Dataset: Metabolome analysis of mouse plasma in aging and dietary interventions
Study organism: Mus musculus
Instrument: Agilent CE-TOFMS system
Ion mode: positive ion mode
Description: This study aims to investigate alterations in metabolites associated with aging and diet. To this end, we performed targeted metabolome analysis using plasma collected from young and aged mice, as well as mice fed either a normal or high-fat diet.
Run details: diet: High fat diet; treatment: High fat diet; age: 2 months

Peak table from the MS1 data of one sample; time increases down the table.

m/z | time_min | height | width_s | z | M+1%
107.069 | 29.02 | 4.0e3 | 15 | - | -
65.996 | 29.07 | 8.8e3 | 9 | - | -
97.212 | 29.07 | 2.4e3 | 7 | - | -
64.932 | 29.07 | 2.2e3 | 5 | - | -
297.245 | 29.08 | 2.6e3 | 10 | - | -
93.051 | 29.11 | 4.0e3 | 51 | - | -
67.026 | 29.11 | 3.1e3 | 5 | - | -
87.080 | 29.12 | 2.6e3 | 15 | - | -
64.017 | 29.13 | 2.7e3 | 13 | - | -
153.035 | 29.16 | 7.3e3 | 17 | - | -
83.149 | 29.16 | 2.6e3 | 17 | - | -
425.213 | 29.17 | 6.3e3 | 6 | - | -
162.991 | 29.18 | 4.5e3 | 47 | - | -
182.038 | 29.18 | 2.7e3 | 7 | - | -
122.059 | 29.18 | 2.2e3 | 45 | - | -
116.986 | 29.19 | 4.4e3 | 8 | - | -
67.408 | 29.19 | 2.4e3 | 6 | - | -
129.033 | 29.22 | 8.0e3 | 7 | - | -
68.021 | 29.23 | 3.9e3 | 7 | - | -
67.219 | 29.23 | 2.8e3 | 4 | - | -
251.073 | 29.24 | 2.9e3 | 169 | - | -
68.071 | 29.26 | 2.5e3 | 4 | - | -
66.757 | 29.27 | 3.8e3 | 8 | - | -
297.239 | 29.27 | 2.6e3 | 7 | - | -
153.031 | 29.28 | 6.9e3 | 13 | - | -
66.502 | 29.28 | 5.1e3 | 5 | - | -
135.028 | 29.28 | 3.5e3 | 43 | - | -
267.235 | 29.28 | 2.2e3 | 16 | - | -
267.228 | 29.30 | 2.5e3 | 25 | - | -
66.352 | 29.32 | 6.5e3 | 4 | - | -
67.380 | 29.32 | 2.5e3 | 7 | - | -
129.029 | 29.34 | 8.3e3 | 5 | - | -
66.479 | 29.34 | 5.3e3 | 5 | - | -
68.076 | 29.36 | 2.5e3 | 6 | - | -
83.149 | 29.37 | 2.4e3 | 3 | - | -
67.356 | 29.38 | 2.5e3 | 6 | - | -
197.229 | 29.38 | 2.2e3 | 15 | - | -
429.319 | 29.39 | 2.3e3 | 66 | - | -
66.483 | 29.40 | 5.3e3 | 3 | - | -
311.254 | 29.42 | 4.6e3 | 19 | - | -
116.996 | 29.46 | 4.5e3 | 14 | - | -
84.959 | 29.47 | 2.5e3 | 9 | - | -
66.672 | 29.48 | 4.2e3 | 5 | - | -
68.020 | 29.48 | 4.0e3 | 7 | - | -
107.072 | 29.48 | 3.5e3 | 21 | - | -
267.234 | 29.50 | 2.3e3 | 8 | - | -
66.719 | 29.52 | 4.0e3 | 4 | - | -
64.020 | 29.52 | 2.8e3 | 17 | - | -
65.991 | 29.53 | 8.9e3 | 4 | - | -
297.245 | 29.53 | 2.6e3 | 9 | - | -
68.022 | 29.57 | 4.0e3 | 7 | - | -
66.710 | 29.59 | 4.1e3 | 5 | - | -
66.879 | 29.59 | 3.6e3 | 15 | - | -
267.228 | 29.61 | 2.5e3 | 13 | - | -
297.238 | 29.62 | 2.6e3 | 7 | - | -
182.033 | 29.63 | 3.2e3 | 52 | - | -
223.108 | 29.64 | 2.2e3 | 9 | - | -
64.016 | 29.66 | 3.2e3 | 11 | - | -
67.002 | 29.66 | 3.1e3 | 7 | - | -
84.962 | 29.69 | 2.8e3 | 28 | - | -
101.013 | 29.69 | 2.3e3 | 15 | - | -
201.112 | 29.70 | 2.2e3 | 29 | - | -
67.030 | 29.71 | 3.2e3 | 9 | - | -
66.371 | 29.72 | 6.2e3 | 5 | - | -
116.996 | 29.72 | 5.0e3 | 8 | - | -
66.436 | 29.73 | 5.8e3 | 5 | - | -
67.214 | 29.73 | 2.9e3 | 7 | - | -
66.846 | 29.76 | 3.6e3 | 6 | - | -
162.991 | 29.77 | 4.3e3 | 30 | - | -
64.020 | 29.77 | 2.4e3 | 5 | - | -
67.494 | 29.77 | 2.3e3 | 7 | - | -
297.245 | 29.78 | 2.6e3 | 14 | - | -
97.211 | 29.78 | 2.4e3 | 9 | - | -
66.408 | 29.79 | 6.0e3 | 5 | - | -
297.239 | 29.79 | 3.1e3 | 6 | - | -
83.149 | 29.79 | 2.6e3 | 31 | - | -
64.914 | 29.79 | 2.2e3 | 5 | - | -
87.080 | 29.80 | 2.6e3 | 31 | - | -
129.029 | 29.82 | 8.2e3 | 8 | - | -
64.016 | 29.82 | 3.1e3 | 13 | - | -
51.106 | 29.82 | 2.5e3 | 116 | - | -
197.229 | 29.83 | 2.3e3 | 66 | - | -
66.343 | 29.88 | 6.4e3 | 7 | - | -
182.038 | 29.88 | 2.8e3 | 17 | - | -
297.239 | 29.88 | 2.5e3 | 5 | 1 | 30
164.985 | 29.89 | 2.2e3 | 37 | - | -
93.049 | 29.92 | 3.2e3 | 5 | - | -
429.319 | 29.92 | 2.2e3 | 14 | - | -
267.234 | 29.93 | 2.4e3 | 29 | - | -
87.077 | 29.94 | 2.5e3 | 8 | - | -
425.213 | 29.97 | 6.6e3 | 5 | - | -
66.804 | 29.98 | 3.6e3 | 4 | - | -
385.291 | 29.98 | 2.7e3 | 18 | - | -
267.229 | 29.98 | 2.4e3 | 18 | - | -
66.917 | 29.99 | 3.4e3 | 4 | - | -
93.053 | 30.00 | 3.7e3 | 15 | - | -
66.714 | 30.01 | 4.0e3 | 5 | - | -
68.020 | 30.01 | 3.8e3 | 12 | - | -
64.979 | 30.01 | 2.5e3 | 4 | - | -
66.888 | 30.02 | 3.4e3 | 7 | - | -
84.959 | 30.02 | 2.8e3 | 9 | - | -
385.298 | 30.02 | 2.2e3 | 9 | - | -
116.996 | 30.03 | 5.3e3 | 11 | - | -
84.962 | 30.03 | 3.0e3 | 31 | - | -
66.319 | 30.06 | 6.8e3 | 7 | - | -
67.200 | 30.06 | 3.2e3 | 5 | - | -
93.050 | 30.07 | 3.5e3 | 3 | - | -
161.054 | 30.08 | 3.5e3 | 5 | - | -
66.024 | 30.10 | 8.7e3 | 5 | - | -
425.213 | 30.10 | 6.1e3 | 8 | - | -
66.879 | 30.10 | 3.4e3 | 4 | - | -
297.245 | 30.11 | 2.6e3 | 10 | - | -
111.991 | 30.11 | 2.3e3 | 17 | - | -
135.028 | 30.12 | 3.8e3 | 35 | - | -
153.035 | 30.13 | 7.3e3 | 73 | - | -
67.418 | 30.13 | 2.4e3 | 6 | - | -
165.015 | 30.14 | 2.6e3 | 37 | - | -
67.389 | 30.14 | 2.3e3 | 7 | - | -
64.951 | 30.16 | 2.5e3 | 9 | - | -
66.540 | 30.17 | 4.8e3 | 7 | - | -
68.018 | 30.17 | 4.3e3 | 12 | - | -
67.522 | 30.18 | 2.3e3 | 7 | - | -
67.342 | 30.20 | 2.5e3 | 15 | - | -
66.229 | 30.21 | 8.9e3 | 6 | - | -
66.465 | 30.21 | 5.4e3 | 8 | - | -
66.813 | 30.21 | 3.8e3 | 4 | - | -
84.959 | 30.22 | 3.0e3 | 16 | - | -
457.353 | 30.23 | 3.2e3 | 211 | - | -
122.059 | 30.23 | 2.2e3 | 111 | - | -
165.008 | 30.24 | 2.5e3 | 11 | - | -
67.228 | 30.28 | 2.7e3 | 5 | - | -
129.033 | 30.31 | 8.6e3 | 23 | - | -
66.822 | 30.31 | 3.6e3 | 6 | - | -
93.052 | 30.31 | 3.5e3 | 25 | - | -
67.026 | 30.32 | 3.3e3 | 5 | - | -
297.239 | 30.32 | 2.6e3 | 5 | - | -
107.069 | 30.33 | 4.1e3 | 27 | - | -
67.266 | 30.33 | 2.9e3 | 7 | - | -
67.290 | 30.33 | 2.8e3 | 7 | - | -
425.220 | 30.34 | 6.8e3 | 16 | - | -
66.974 | 30.34 | 3.1e3 | 5 | - | -
66.253 | 30.36 | 7.6e3 | 7 | - | -
385.291 | 30.38 | 2.6e3 | 21 | - | -
201.112 | 30.40 | 2.2e3 | 6 | - | -
65.991 | 30.41 | 8.9e3 | 9 | - | -
153.031 | 30.41 | 7.2e3 | 19 | - | -
162.991 | 30.41 | 4.9e3 | 11 | - | -
68.024 | 30.41 | 3.9e3 | 7 | - | -
135.024 | 30.41 | 3.5e3 | 8 | - | -
297.245 | 30.43 | 2.5e3 | 11 | - | -
68.020 | 30.46 | 4.0e3 | 5 | - | -
425.220 | 30.50 | 6.5e3 | 5 | - | -
64.978 | 30.51 | 2.6e3 | 11 | - | -
66.540 | 30.52 | 5.0e3 | 5 | - | -
297.239 | 30.52 | 2.7e3 | 3 | - | -
66.615 | 30.53 | 4.5e3 | 10 | - | -
267.235 | 30.53 | 2.2e3 | 35 | - | -
66.024 | 30.54 | 8.5e3 | 5 | - | -
66.230 | 30.54 | 8.0e3 | 11 | - | -
161.059 | 30.54 | 3.4e3 | 161 | - | -
93.053 | 30.58 | 3.5e3 | 6 | - | -
84.959 | 30.58 | 2.6e3 | 5 | - | -
66.456 | 30.60 | 5.3e3 | 5 | - | -
201.112 | 30.60 | 2.2e3 | 7 | - | -
385.291 | 30.61 | 2.8e3 | 33 | - | -
197.224 | 30.61 | 2.3e3 | 14 | - | -
107.073 | 30.62 | 3.6e3 | 15 | - | -
64.020 | 30.63 | 2.4e3 | 8 | - | -
68.017 | 30.64 | 4.7e3 | 5 | - | -
66.691 | 30.68 | 4.1e3 | 5 | - | -
137.032 | 30.68 | 2.3e3 | 42 | - | -
129.029 | 30.69 | 8.6e3 | 12 | - | -
64.980 | 30.72 | 2.8e3 | 9 | - | -
385.298 | 30.72 | 2.4e3 | 5 | - | -
67.522 | 30.72 | 2.2e3 | 3 | - | -
425.213 | 30.73 | 6.2e3 | 21 | - | -
69.000 | 30.74 | 5.2e3 | 9 | - | -
66.024 | 30.76 | 8.9e3 | 6 | - | -
116.997 | 30.76 | 5.2e3 | 5 | - | -
201.112 | 30.76 | 2.3e3 | 7 | - | -
297.245 | 30.77 | 2.7e3 | 15 | - | -
182.038 | 30.77 | 2.6e3 | 6 | - | -
101.009 | 30.81 | 2.4e3 | 25 | - | -
164.985 | 30.82 | 2.5e3 | 49 | - | -
129.033 | 30.83 | 9.0e3 | 35 | - | -
66.917 | 30.83 | 3.5e3 | 5 | - | -
67.304 | 30.84 | 2.5e3 | 5 | - | -
135.024 | 30.87 | 3.6e3 | 18 | - | -
68.997 | 30.88 | 5.2e3 | 13 | - | -
165.008 | 30.88 | 2.7e3 | 7 | - | -
66.686 | 30.89 | 4.2e3 | 5 | - | -
223.108 | 30.89 | 2.3e3 | 7 | - | -
87.080 | 30.90 | 2.9e3 | 39 | - | -
97.203 | 30.92 | 3.4e3 | 3 | - | -
93.053 | 30.92 | 3.2e3 | 5 | - | -
125.039 | 30.92 | 3.0e3 | 243 | - | -
165.015 | 30.92 | 2.6e3 | 49 | - | -
68.017 | 30.93 | 4.3e3 | 4 | - | -
66.024 | 30.94 | 8.7e3 | 8 | - | -
66.493 | 30.94 | 5.3e3 | 10 | - | -
